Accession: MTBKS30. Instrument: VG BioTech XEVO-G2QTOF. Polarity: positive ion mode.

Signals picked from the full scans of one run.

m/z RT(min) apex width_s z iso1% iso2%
1090.237 2.88 4.5e2 1 - - -
469.113 2.88 4.5e2 1 - - -
488.131 2.88 4.2e2 2 1 43 -
248.128 2.89 8.2e2 2 - - -
1091.247 2.89 5.1e2 1 - - -
735.160 2.89 4.2e2 1 - - -
205.125 2.89 5.7e2 1 - - -
448.125 2.89 4.7e2 1 - - -
712.204 2.89 4.6e2 2 - - -
124.075 2.89 1.2e3 3 - - -
125.059 2.89 5.5e2 3 - - -
950.358 2.89 5.2e2 1 - - -
726.234 2.89 6.3e2 1 - - -
735.667 2.90 5.1e2 1 1 62 -
164.041 2.90 4.9e2 1 - - -
448.119 2.90 7.1e2 1 1 22 -
1415.394 2.90 6.7e2 1 - - -
244.142 2.90 4.3e2 1 - - -
499.126 2.90 6.1e2 1 - - -
736.158 2.90 9.0e2 1 - - -
163.078 2.90 6.4e2 1 1 19 -
951.349 2.90 5.2e2 1 - - -
1416.373 2.90 8.1e2 1 - - -
660.179 2.91 7.6e2 1 - - -
694.198 2.91 5.0e2 2 - - -
735.143 2.91 4.4e2 1 - - -
499.118 2.91 4.8e2 1 - - -
516.124 2.91 9.2e2 2 - - -
736.168 2.91 5.5e2 1 - - -
711.218 2.91 8.7e2 1 - - -
404.190 2.91 6.8e2 2 - - -
660.168 2.92 1.1e3 1 - - -
711.188 2.92 7.0e2 2 - - -
1415.373 2.92 6.5e2 1 - - -
693.175 2.92 6.1e2 1 - - -
706.167 2.92 5.9e2 1 - - -
723.192 2.92 5.5e2 1 - - -
499.135 2.92 4.3e2 1 - - -
487.122 2.93 9.8e2 2 - - -
518.144 2.93 5.6e2 4 - - -
466.106 2.93 1.2e3 3 - - -
193.070 2.93 8.5e2 3 - - -
531.115 2.93 5.0e2 3 - - -
711.217 2.94 6.0e2 1 - - -
774.228 2.94 5.8e2 2 - - -
774.214 2.94 5.1e2 2 - - -
467.109 2.94 5.0e2 1 - - -
387.152 2.94 8.8e2 1 - - -
189.091 2.94 7.6e2 1 - - -
165.091 2.95 6.2e2 4 - - -
147.080 2.95 5.8e2 2 - - -
516.121 2.95 5.4e2 3 - - -
871.221 2.96 4.2e2 1 - - -
205.121 2.96 8.3e2 4 - - -
181.049 2.96 6.5e2 4 - - -
139.038 2.96 4.3e2 1 - - -
234.135 2.96 4.2e2 1 - - -
707.167 2.97 1.1e3 1 - - -
223.133 2.97 7.5e2 3 - - -
693.190 2.97 6.8e2 3 - - -
135.044 2.97 4.8e2 2 - - -
707.192 2.97 1.2e3 1 - - -
205.123 2.97 8.9e2 1 - - -
388.159 2.97 7.0e2 3 - - -
660.184 2.98 5.6e2 1 - - -
110.020 2.98 5.3e2 5 - - -
323.123 2.98 4.6e2 1 - - -
353.086 2.98 9.1e2 3 1 29 -
447.112 2.98 1.1e3 1 - - -
158.003 2.98 4.9e2 4 - - -
595.163 2.98 5.0e2 1 - - -
341.142 2.98 4.9e2 2 - - -
531.141 2.98 4.6e2 0 - - -
295.057 2.98 6.2e2 1 - - -
147.043 2.98 5.0e2 0 - - -
353.093 2.99 5.2e2 1 - - -
323.128 2.99 4.8e2 2 - - -
313.071 2.99 4.5e2 1 - - -
613.180 2.99 4.4e2 1 - - -
447.103 2.99 8.7e2 1 - - -
770.170 2.99 5.6e2 2 - - -
157.050 3.00 5.2e2 1 - - -
313.066 3.00 4.3e2 1 - - -
595.175 3.00 5.0e2 3 - - -
596.269 3.00 7.4e2 1 - - -
147.043 3.00 6.9e2 2 - - -
273.061 3.00 9.0e2 3 - - -
711.200 3.00 5.1e2 1 - - -
596.252 3.01 5.0e2 1 - - -
387.203 3.01 4.7e2 2 - - -
225.148 3.01 8.9e2 2 - - -
649.216 3.01 7.5e2 2 - - -
691.208 3.01 1.2e3 1 - - -
705.159 3.01 4.9e2 3 - - -
660.154 3.01 4.6e2 1 - - -
770.161 3.01 4.3e2 1 - - -
493.216 3.02 5.4e2 1 - - -
158.961 3.02 1.0e3 7 - - -
518.136 3.02 7.0e2 3 - - -
595.164 3.02 6.0e2 2 - - -
711.210 3.02 5.0e2 2 - - -
487.133 3.02 4.5e2 2 - - -
265.155 3.02 1.0e3 1 - - -
295.057 3.02 5.3e2 2 - - -
692.205 3.02 4.4e2 1 - - -
535.144 3.02 1.1e3 3 1 36 -
347.130 3.02 7.2e2 1 - - -
209.153 3.03 1.3e3 2 - - -
692.193 3.03 9.8e2 1 - - -
708.182 3.03 7.1e2 1 - - -
658.153 3.03 4.6e2 3 - - -
153.125 3.03 4.5e2 1 - - -
265.147 3.03 5.6e2 2 - - -
365.138 3.03 5.5e2 3 - - -
313.072 3.03 5.0e2 2 - - -
301.041 3.03 4.7e2 1 - - -
707.202 3.03 5.0e2 1 - - -
197.079 3.03 1.1e3 1 - - -
447.112 3.03 1.0e3 2 1 33 -
493.220 3.03 5.3e2 1 - - -
660.165 3.03 8.4e2 1 - - -
149.074 3.03 4.9e2 3 - - -
130.159 3.03 4.4e2 2 - - -
318.155 3.03 1.1e3 2 - - -
693.201 3.03 1.0e3 3 - - -
153.129 3.03 4.9e2 1 - - -
265.151 3.04 7.0e2 1 - - -
579.207 3.04 1.3e3 3 1 33 10
265.160 3.04 5.5e2 2 - - -
443.227 3.04 1.2e3 2 - - -
762.101 3.04 4.8e2 1 - - -
301.036 3.05 1.3e3 2 - - -
1063.277 3.05 4.5e2 1 - - -
543.636 3.05 4.5e2 1 - - -
1116.170 3.05 5.4e2 1 - - -
955.294 3.05 4.7e2 1 1 40 30
401.170 3.05 4.4e2 1 - - -
543.134 3.05 8.4e2 2 1 46 -
737.165 3.05 4.7e2 1 2 55 -
762.112 3.05 4.2e2 1 - - -
913.702 3.06 6.8e2 1 - - -
338.099 3.06 4.8e2 1 - - -
358.117 3.06 4.6e2 1 - - -
403.181 3.06 6.1e2 1 - - -
735.137 3.06 4.4e2 1 - - -
1116.206 3.06 1.0e3 4 - - -
394.061 3.06 6.1e2 3 - - -
499.125 3.07 1.1e3 3 - - -
913.205 3.07 8.3e2 1 1 72 -
561.115 3.07 7.0e2 2 - - -
358.111 3.07 5.4e2 2 - - -
323.054 3.07 5.3e2 2 - - -
179.033 3.07 4.5e2 1 - - -
1117.215 3.07 1.3e3 2 1 35 -
913.696 3.07 7.4e2 1 2 81 -
338.094 3.07 5.6e2 3 - - -
270.003 3.07 4.5e2 1 - - -
763.115 3.07 1.2e3 4 - - -
403.188 3.07 9.8e2 4 - - -
175.149 3.07 7.7e2 1 - - -
735.646 3.07 4.6e2 1 - - -
135.043 3.08 7.5e2 5 - - -
517.137 3.08 5.9e2 2 - - -
358.107 3.08 4.8e2 2 - - -
175.148 3.08 7.5e2 3 - - -
913.194 3.08 8.1e2 2 - - -
735.149 3.08 6.0e2 2 - - -
561.104 3.08 4.8e2 1 - - -
558.111 3.08 1.1e3 4 2 88 -
708.178 3.08 7.3e2 2 - - -
764.127 3.08 4.4e2 1 1 37 -
914.191 3.09 4.2e2 2 - - -
1117.203 3.09 1.3e3 3 - - -
444.163 3.09 6.2e2 3 - - -
395.056 3.09 5.5e2 3 - - -
394.060 3.09 7.3e2 2 - - -
323.058 3.09 4.4e2 1 - - -
1118.198 3.10 6.6e2 2 - - -
710.193 3.10 4.8e2 2 - - -
913.202 3.10 1.1e3 2 2 69 -
737.156 3.10 7.3e2 4 - - -
543.133 3.10 7.8e2 4 1 43 -
1063.303 3.11 4.4e2 1 - - -
1116.199 3.11 1.1e3 3 - - -
913.228 3.11 5.7e2 1 - - -
1063.284 3.11 5.6e2 2 - - -
561.115 3.11 5.0e2 1 - - -
401.161 3.12 8.6e2 4 - - -
354.090 3.12 6.6e2 1 - - -
543.636 3.12 6.5e2 2 2 56 -
551.123 3.12 5.0e2 1 1 50 -
506.203 3.12 4.3e2 3 - - -
517.134 3.12 1.1e3 4 1 25 -
264.124 3.12 4.8e2 1 - - -
1064.284 3.12 4.5e2 0 - - -
691.195 3.12 4.2e2 1 - - -
227.090 3.12 7.4e2 3 - - -
310.143 3.12 4.5e2 3 - - -
517.129 3.12 1.1e3 1 - - -
179.033 3.12 7.3e2 5 - - -
